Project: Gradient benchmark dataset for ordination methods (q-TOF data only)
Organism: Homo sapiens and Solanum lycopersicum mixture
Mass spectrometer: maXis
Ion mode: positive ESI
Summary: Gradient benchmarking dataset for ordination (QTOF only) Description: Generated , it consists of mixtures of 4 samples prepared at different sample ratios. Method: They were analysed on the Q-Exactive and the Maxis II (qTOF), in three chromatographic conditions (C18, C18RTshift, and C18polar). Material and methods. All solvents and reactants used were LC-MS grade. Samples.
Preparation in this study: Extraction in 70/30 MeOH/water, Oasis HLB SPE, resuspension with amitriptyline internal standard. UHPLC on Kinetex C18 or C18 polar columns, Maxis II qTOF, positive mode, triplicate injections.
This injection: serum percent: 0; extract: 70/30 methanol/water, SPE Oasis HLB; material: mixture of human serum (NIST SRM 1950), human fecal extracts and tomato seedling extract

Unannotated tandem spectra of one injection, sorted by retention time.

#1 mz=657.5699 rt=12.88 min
• x=358.281, rel_int=27
• x=357.279, rel_int=100
• x=265.252, rel_int=25
• x=261.183, rel_int=25
• x=249.182, rel_int=8
• x=243.209, rel_int=10
• x=215.182, rel_int=12
• x=209.145, rel_int=8
• x=147.118, rel_int=8
• x=135.114, rel_int=11

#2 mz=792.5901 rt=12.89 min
• x=668.456, rel_int=9
• x=595.474, rel_int=17
• x=519.297, rel_int=18
• x=336.258, rel_int=17
• x=335.258, rel_int=100
• x=261.223, rel_int=26
• x=184.074, rel_int=14
• x=147.120, rel_int=10
• x=145.099, rel_int=8
• x=109.099, rel_int=11

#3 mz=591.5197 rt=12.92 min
• x=573.484, rel_int=10
• x=336.263, rel_int=9
• x=335.257, rel_int=69
• x=314.278, rel_int=19
• x=313.275, rel_int=100
• x=310.310, rel_int=37
• x=261.223, rel_int=43
• x=257.249, rel_int=8
• x=135.116, rel_int=13
• x=109.102, rel_int=10

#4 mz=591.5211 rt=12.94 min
• x=573.486, rel_int=10
• x=336.263, rel_int=13
• x=335.258, rel_int=64
• x=314.276, rel_int=26
• x=313.275, rel_int=100
• x=310.312, rel_int=10
• x=261.221, rel_int=50
• x=243.211, rel_int=14
• x=173.133, rel_int=11
• x=109.100, rel_int=13

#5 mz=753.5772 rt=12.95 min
• x=573.492, rel_int=10
• x=336.262, rel_int=14
• x=335.257, rel_int=49
• x=317.245, rel_int=7
• x=314.277, rel_int=25
• x=313.273, rel_int=100
• x=262.224, rel_int=8
• x=261.221, rel_int=28
• x=243.206, rel_int=8
• x=239.236, rel_int=9

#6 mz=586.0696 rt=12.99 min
• x=559.020, rel_int=14
• x=558.020, rel_int=100
• x=475.994, rel_int=14
• x=455.992, rel_int=15
• x=413.975, rel_int=14
• x=393.975, rel_int=10
• x=290.007, rel_int=9
• x=159.111, rel_int=14
• x=125.993, rel_int=8

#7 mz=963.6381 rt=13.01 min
• x=961.658, rel_int=16
• x=802.528, rel_int=13
• x=801.540, rel_int=17
• x=684.366, rel_int=45
• x=683.364, rel_int=100
• x=521.320, rel_int=15
• x=347.091, rel_int=13
• x=337.271, rel_int=19
• x=335.257, rel_int=51
• x=313.279, rel_int=17

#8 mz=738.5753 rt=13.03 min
• x=736.545, rel_int=67
• x=735.484, rel_int=33
• x=629.472, rel_int=35
• x=627.442, rel_int=100
• x=626.441, rel_int=75
• x=625.463, rel_int=66
• x=335.257, rel_int=37
• x=179.146, rel_int=33
• x=151.112, rel_int=32
• x=121.100, rel_int=41

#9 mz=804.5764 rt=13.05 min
• x=746.478, rel_int=13
• x=745.485, rel_int=9
• x=622.492, rel_int=9
• x=621.483, rel_int=14
• x=599.484, rel_int=4
• x=313.280, rel_int=5
• x=185.076, rel_int=10
• x=184.074, rel_int=100
• x=146.980, rel_int=8
• x=86.095, rel_int=4

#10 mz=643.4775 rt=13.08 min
• x=641.438, rel_int=37
• x=387.219, rel_int=56
• x=331.189, rel_int=100
• x=313.275, rel_int=43
• x=306.128, rel_int=30
• x=93.073, rel_int=31

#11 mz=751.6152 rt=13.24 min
• x=709.378, rel_int=8
• x=358.283, rel_int=31
• x=357.277, rel_int=100
• x=339.275, rel_int=17
• x=275.197, rel_int=8
• x=247.165, rel_int=8
• x=221.154, rel_int=11
• x=215.190, rel_int=11
• x=175.150, rel_int=8
• x=135.119, rel_int=12

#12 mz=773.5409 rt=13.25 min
• x=613.448, rel_int=23
• x=522.311, rel_int=26
• x=521.306, rel_int=30
• x=519.292, rel_int=62
• x=496.314, rel_int=25
• x=495.289, rel_int=100
• x=493.276, rel_int=41
• x=335.262, rel_int=27
• x=277.180, rel_int=68
• x=184.072, rel_int=68

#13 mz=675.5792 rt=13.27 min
• x=358.283, rel_int=26
• x=357.278, rel_int=100
• x=339.266, rel_int=15
• x=265.253, rel_int=12
• x=261.184, rel_int=9
• x=215.178, rel_int=11
• x=195.138, rel_int=7
• x=163.147, rel_int=9
• x=149.133, rel_int=9
• x=135.115, rel_int=7

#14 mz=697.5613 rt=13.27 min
• x=414.298, rel_int=64
• x=397.273, rel_int=32
• x=358.286, rel_int=25
• x=323.256, rel_int=100
• x=313.270, rel_int=23
• x=262.259, rel_int=21
• x=201.168, rel_int=38
• x=161.129, rel_int=27

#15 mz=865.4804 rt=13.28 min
• x=699.548, rel_int=13
• x=698.537, rel_int=61
• x=697.534, rel_int=100
• x=697.399, rel_int=5
• x=323.256, rel_int=5
• x=190.899, rel_int=4

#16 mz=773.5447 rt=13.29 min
• x=521.310, rel_int=13
• x=520.294, rel_int=22
• x=519.293, rel_int=68
• x=497.302, rel_int=7
• x=496.296, rel_int=28
• x=495.292, rel_int=100
• x=494.279, rel_int=9
• x=493.275, rel_int=20
• x=335.255, rel_int=7
• x=311.258, rel_int=11

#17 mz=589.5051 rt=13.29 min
• x=571.470, rel_int=27
• x=335.255, rel_int=44
• x=311.257, rel_int=100
• x=261.220, rel_int=79
• x=149.135, rel_int=23
• x=135.117, rel_int=35
• x=121.101, rel_int=26
• x=109.100, rel_int=36
• x=107.087, rel_int=21
• x=95.085, rel_int=20

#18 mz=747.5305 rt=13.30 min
• x=498.311, rel_int=9
• x=497.310, rel_int=53
• x=493.266, rel_int=5
• x=492.264, rel_int=23
• x=491.262, rel_int=100
• x=313.272, rel_int=7
• x=311.258, rel_int=6
• x=307.231, rel_int=11
• x=243.089, rel_int=4
• x=184.075, rel_int=5

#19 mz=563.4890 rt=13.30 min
• x=314.278, rel_int=36
• x=313.274, rel_int=100
• x=307.227, rel_int=56
• x=233.191, rel_int=69
• x=215.180, rel_int=67
• x=173.130, rel_int=17
• x=159.117, rel_int=23
• x=149.132, rel_int=24
• x=135.117, rel_int=33
• x=121.100, rel_int=17

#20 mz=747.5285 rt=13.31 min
• x=498.308, rel_int=16
• x=497.308, rel_int=45
• x=493.266, rel_int=6
• x=492.263, rel_int=28
• x=491.262, rel_int=100
• x=313.276, rel_int=5
• x=308.229, rel_int=4
• x=307.229, rel_int=8
• x=243.081, rel_int=6
• x=127.039, rel_int=5

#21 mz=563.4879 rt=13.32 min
• x=314.275, rel_int=25
• x=313.273, rel_int=100
• x=308.229, rel_int=16
• x=307.226, rel_int=52
• x=233.191, rel_int=50
• x=215.180, rel_int=56
• x=159.117, rel_int=16
• x=149.132, rel_int=17
• x=135.116, rel_int=22
• x=121.099, rel_int=18

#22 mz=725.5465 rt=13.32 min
• x=546.460, rel_int=8
• x=314.279, rel_int=13
• x=313.274, rel_int=100
• x=307.226, rel_int=38
• x=233.190, rel_int=26
• x=215.179, rel_int=24
• x=159.114, rel_int=8
• x=149.132, rel_int=16
• x=135.117, rel_int=18
• x=121.098, rel_int=11

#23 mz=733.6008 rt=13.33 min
• x=359.295, rel_int=32
• x=358.283, rel_int=32
• x=357.277, rel_int=100
• x=339.269, rel_int=12
• x=275.198, rel_int=11
• x=263.201, rel_int=10
• x=221.154, rel_int=11
• x=217.193, rel_int=10
• x=195.136, rel_int=13
• x=135.113, rel_int=12

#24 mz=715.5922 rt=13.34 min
• x=360.295, rel_int=16
• x=359.293, rel_int=75
• x=358.284, rel_int=29
• x=357.279, rel_int=100
• x=235.171, rel_int=23
• x=195.138, rel_int=26
• x=189.161, rel_int=17
• x=163.148, rel_int=19
• x=149.132, rel_int=16
• x=133.101, rel_int=17

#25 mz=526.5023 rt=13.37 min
• x=508.481, rel_int=5
• x=255.253, rel_int=4
• x=254.246, rel_int=14
• x=237.241, rel_int=25
• x=236.237, rel_int=100
• x=236.192, rel_int=8
• x=225.239, rel_int=5
• x=224.236, rel_int=32
• x=190.901, rel_int=4
• x=107.079, rel_int=5

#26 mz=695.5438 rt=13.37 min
• x=598.495, rel_int=10
• x=322.239, rel_int=25
• x=321.241, rel_int=100
• x=321.087, rel_int=9
• x=264.265, rel_int=14
• x=147.115, rel_int=12
• x=123.114, rel_int=11
• x=121.104, rel_int=9
• x=91.047, rel_int=9

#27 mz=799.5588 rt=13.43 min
• x=637.481, rel_int=5
• x=523.313, rel_int=6
• x=522.314, rel_int=34
• x=521.310, rel_int=100
• x=520.299, rel_int=18
• x=519.296, rel_int=94
• x=338.282, rel_int=5
• x=337.274, rel_int=7
• x=243.081, rel_int=6
• x=123.118, rel_int=5

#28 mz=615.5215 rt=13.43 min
• x=597.484, rel_int=81
• x=541.462, rel_int=46
• x=523.450, rel_int=51
• x=338.277, rel_int=39
• x=337.273, rel_int=100
• x=335.259, rel_int=79
• x=261.224, rel_int=65
• x=259.206, rel_int=41
• x=135.114, rel_int=41
• x=109.102, rel_int=39

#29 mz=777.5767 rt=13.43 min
• x=615.498, rel_int=35
• x=338.274, rel_int=17
• x=337.274, rel_int=100
• x=336.262, rel_int=15
• x=335.259, rel_int=43
• x=263.239, rel_int=18
• x=261.222, rel_int=32
• x=184.073, rel_int=31
• x=121.099, rel_int=16
• x=119.085, rel_int=21

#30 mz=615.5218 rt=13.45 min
• x=597.493, rel_int=82
• x=337.276, rel_int=100
• x=335.260, rel_int=70
• x=261.223, rel_int=67
• x=147.116, rel_int=46
• x=135.117, rel_int=71
• x=133.101, rel_int=47
• x=123.116, rel_int=47
• x=121.100, rel_int=60
• x=109.101, rel_int=52

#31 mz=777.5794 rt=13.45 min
• x=615.497, rel_int=35
• x=339.284, rel_int=15
• x=338.278, rel_int=17
• x=337.275, rel_int=100
• x=336.267, rel_int=18
• x=335.258, rel_int=74
• x=303.234, rel_int=16
• x=263.238, rel_int=15
• x=261.221, rel_int=24
• x=173.133, rel_int=16

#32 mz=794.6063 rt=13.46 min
• x=681.476, rel_int=13
• x=598.499, rel_int=11
• x=597.480, rel_int=15
• x=521.302, rel_int=11
• x=519.293, rel_int=19
• x=338.275, rel_int=23
• x=337.274, rel_int=100
• x=336.267, rel_int=27
• x=335.260, rel_int=83
• x=261.223, rel_int=28

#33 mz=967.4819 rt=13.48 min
• x=802.547, rel_int=3
• x=801.542, rel_int=27
• x=800.543, rel_int=65
• x=799.535, rel_int=100
• x=799.404, rel_int=4
• x=521.310, rel_int=11
• x=519.292, rel_int=8
• x=123.115, rel_int=4

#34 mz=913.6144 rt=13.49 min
• x=792.342, rel_int=28
• x=660.375, rel_int=45
• x=659.357, rel_int=66
• x=658.342, rel_int=45
• x=657.339, rel_int=100
• x=313.269, rel_int=40
• x=199.025, rel_int=26
• x=173.163, rel_int=25

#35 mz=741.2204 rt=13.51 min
• x=415.038, rel_int=19
• x=360.028, rel_int=15
• x=359.027, rel_int=48
• x=355.068, rel_int=14
• x=344.975, rel_int=16
• x=300.061, rel_int=21
• x=299.063, rel_int=100
• x=239.096, rel_int=30
• x=225.042, rel_int=20
• x=167.055, rel_int=39

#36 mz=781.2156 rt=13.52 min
• x=361.026, rel_int=5
• x=360.029, rel_int=5
• x=357.067, rel_int=13
• x=356.071, rel_int=8
• x=355.070, rel_int=12
• x=301.060, rel_int=4
• x=299.063, rel_int=7
• x=223.065, rel_int=6
• x=185.077, rel_int=5
• x=184.073, rel_int=100

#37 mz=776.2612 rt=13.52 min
• x=429.089, rel_int=19
• x=371.101, rel_int=25
• x=359.030, rel_int=48
• x=357.068, rel_int=17
• x=356.072, rel_int=32
• x=355.070, rel_int=100
• x=299.062, rel_int=55
• x=285.011, rel_int=28
• x=223.064, rel_int=37
• x=167.055, rel_int=18

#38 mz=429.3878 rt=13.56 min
• x=233.158, rel_int=9
• x=219.140, rel_int=12
• x=205.124, rel_int=19
• x=191.106, rel_int=27
• x=177.091, rel_int=29
• x=175.111, rel_int=9
• x=166.093, rel_int=9
• x=165.090, rel_int=100
• x=163.112, rel_int=17
• x=149.095, rel_int=20

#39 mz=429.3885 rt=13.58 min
• x=233.155, rel_int=7
• x=219.138, rel_int=9
• x=205.122, rel_int=25
• x=191.107, rel_int=21
• x=177.090, rel_int=22
• x=166.094, rel_int=10
• x=165.091, rel_int=100
• x=163.112, rel_int=17
• x=149.096, rel_int=14
• x=137.096, rel_int=6

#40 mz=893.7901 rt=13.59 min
• x=431.382, rel_int=4
• x=430.376, rel_int=27
• x=429.373, rel_int=100
• x=233.155, rel_int=4
• x=219.138, rel_int=4
• x=205.121, rel_int=4
• x=165.091, rel_int=29
• x=163.112, rel_int=5

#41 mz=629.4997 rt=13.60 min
• x=627.544, rel_int=71
• x=373.241, rel_int=100
• x=317.215, rel_int=79
• x=227.176, rel_int=65
• x=203.180, rel_int=74
• x=201.162, rel_int=79
• x=161.131, rel_int=85
• x=149.128, rel_int=76
• x=109.099, rel_int=79
• x=107.084, rel_int=77

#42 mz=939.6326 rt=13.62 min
• x=685.353, rel_int=37
• x=683.369, rel_int=37
• x=659.366, rel_int=100

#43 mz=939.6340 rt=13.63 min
• x=778.558, rel_int=15
• x=777.551, rel_int=32
• x=685.368, rel_int=13
• x=684.360, rel_int=21
• x=683.361, rel_int=87
• x=660.359, rel_int=35
• x=659.365, rel_int=100
• x=497.314, rel_int=11
• x=347.087, rel_int=11
• x=313.272, rel_int=16

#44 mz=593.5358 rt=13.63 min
• x=575.499, rel_int=13
• x=338.277, rel_int=13
• x=337.274, rel_int=64
• x=314.280, rel_int=17
• x=313.274, rel_int=100
• x=263.237, rel_int=19
• x=245.228, rel_int=6
• x=239.239, rel_int=8
• x=123.114, rel_int=7
• x=95.083, rel_int=6

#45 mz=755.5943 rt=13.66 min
• x=576.520, rel_int=11
• x=575.503, rel_int=30
• x=338.279, rel_int=13
• x=337.273, rel_int=81
• x=314.279, rel_int=17
• x=313.273, rel_int=100
• x=303.230, rel_int=8
• x=263.238, rel_int=12
• x=245.227, rel_int=10
• x=239.236, rel_int=10

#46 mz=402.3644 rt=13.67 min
• x=191.104, rel_int=5
• x=178.090, rel_int=6
• x=177.091, rel_int=91
• x=163.077, rel_int=8
• x=149.058, rel_int=8
• x=138.067, rel_int=26
• x=137.059, rel_int=100
• x=136.053, rel_int=19
• x=121.062, rel_int=8
• x=107.048, rel_int=14

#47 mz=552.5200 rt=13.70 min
• x=424.329, rel_int=6
• x=281.266, rel_int=5
• x=280.262, rel_int=12
• x=263.255, rel_int=23
• x=262.253, rel_int=100
• x=251.250, rel_int=4
• x=250.252, rel_int=17
• x=233.230, rel_int=6
• x=109.101, rel_int=6
• x=107.085, rel_int=5

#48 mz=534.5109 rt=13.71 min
• x=444.796, rel_int=6
• x=381.799, rel_int=6
• x=336.801, rel_int=6
• x=323.171, rel_int=6
• x=282.282, rel_int=18
• x=280.267, rel_int=14
• x=263.256, rel_int=28
• x=262.253, rel_int=100
• x=250.253, rel_int=10
• x=105.073, rel_int=8

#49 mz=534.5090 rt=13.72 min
• x=381.796, rel_int=8
• x=282.286, rel_int=19
• x=281.262, rel_int=6
• x=280.268, rel_int=7
• x=263.257, rel_int=21
• x=262.253, rel_int=100
• x=250.251, rel_int=16
• x=250.209, rel_int=6
• x=181.086, rel_int=7
• x=133.062, rel_int=7

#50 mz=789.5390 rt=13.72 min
• x=787.528, rel_int=87
• x=614.477, rel_int=23
• x=613.481, rel_int=34
• x=534.283, rel_int=29
• x=533.278, rel_int=100
• x=511.285, rel_int=90
• x=490.277, rel_int=22
• x=488.287, rel_int=56
• x=184.076, rel_int=33
• x=148.004, rel_int=24

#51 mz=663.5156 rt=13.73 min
• x=661.505, rel_int=15
• x=645.486, rel_int=40
• x=578.472, rel_int=14
• x=577.458, rel_int=30
• x=576.455, rel_int=100
• x=558.424, rel_int=14
• x=422.272, rel_int=35
• x=421.267, rel_int=96
• x=359.267, rel_int=20
• x=128.031, rel_int=46

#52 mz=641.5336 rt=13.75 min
• x=399.286, rel_int=12
• x=381.277, rel_int=27
• x=312.251, rel_int=11
• x=294.243, rel_int=49
• x=266.248, rel_int=45
• x=238.226, rel_int=17
• x=237.220, rel_int=100
• x=219.211, rel_int=14
• x=145.061, rel_int=56
• x=106.047, rel_int=16

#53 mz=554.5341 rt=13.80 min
• x=536.497, rel_int=7
• x=316.283, rel_int=7
• x=298.272, rel_int=11
• x=280.263, rel_int=16
• x=264.252, rel_int=7
• x=263.254, rel_int=26
• x=262.252, rel_int=100
• x=256.266, rel_int=12
• x=250.251, rel_int=12
• x=233.222, rel_int=9

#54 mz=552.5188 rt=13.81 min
• x=298.280, rel_int=4
• x=280.264, rel_int=20
• x=263.256, rel_int=19
• x=263.219, rel_int=3
• x=262.253, rel_int=100
• x=250.256, rel_int=10
• x=245.229, rel_int=4
• x=233.229, rel_int=4
• x=105.071, rel_int=3
• x=95.082, rel_int=5

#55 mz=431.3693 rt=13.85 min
• x=207.104, rel_int=15
• x=205.121, rel_int=29
• x=191.106, rel_int=34
• x=189.092, rel_int=22
• x=177.092, rel_int=25
• x=167.072, rel_int=61
• x=166.096, rel_int=15
• x=165.091, rel_int=100
• x=151.078, rel_int=24
• x=149.097, rel_int=17

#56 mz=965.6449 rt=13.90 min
• x=687.391, rel_int=79
• x=682.350, rel_int=79
• x=681.341, rel_int=100

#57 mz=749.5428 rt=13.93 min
• x=709.378, rel_int=16
• x=589.436, rel_int=14
• x=498.304, rel_int=16
• x=497.314, rel_int=78
• x=494.275, rel_int=20
• x=493.279, rel_int=100
• x=337.268, rel_int=18
• x=277.174, rel_int=16
• x=249.177, rel_int=14
• x=101.028, rel_int=16

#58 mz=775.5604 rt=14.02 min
• x=520.295, rel_int=18
• x=519.295, rel_int=74
• x=498.312, rel_int=20
• x=497.308, rel_int=100
• x=493.277, rel_int=8
• x=335.258, rel_int=5
• x=313.275, rel_int=13
• x=261.220, rel_int=5
• x=239.234, rel_int=5
• x=127.035, rel_int=8

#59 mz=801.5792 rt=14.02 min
• x=745.456, rel_int=8
• x=631.485, rel_int=9
• x=621.477, rel_int=12
• x=523.307, rel_int=27
• x=522.316, rel_int=36
• x=521.314, rel_int=100
• x=519.273, rel_int=8
• x=499.318, rel_int=13
• x=337.272, rel_int=23
• x=97.026, rel_int=9

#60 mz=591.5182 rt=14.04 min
• x=336.263, rel_int=13
• x=335.259, rel_int=49
• x=314.276, rel_int=16
• x=313.274, rel_int=100
• x=262.224, rel_int=10
• x=261.220, rel_int=62
• x=243.211, rel_int=11
• x=149.131, rel_int=11
• x=135.116, rel_int=10
• x=109.100, rel_int=12
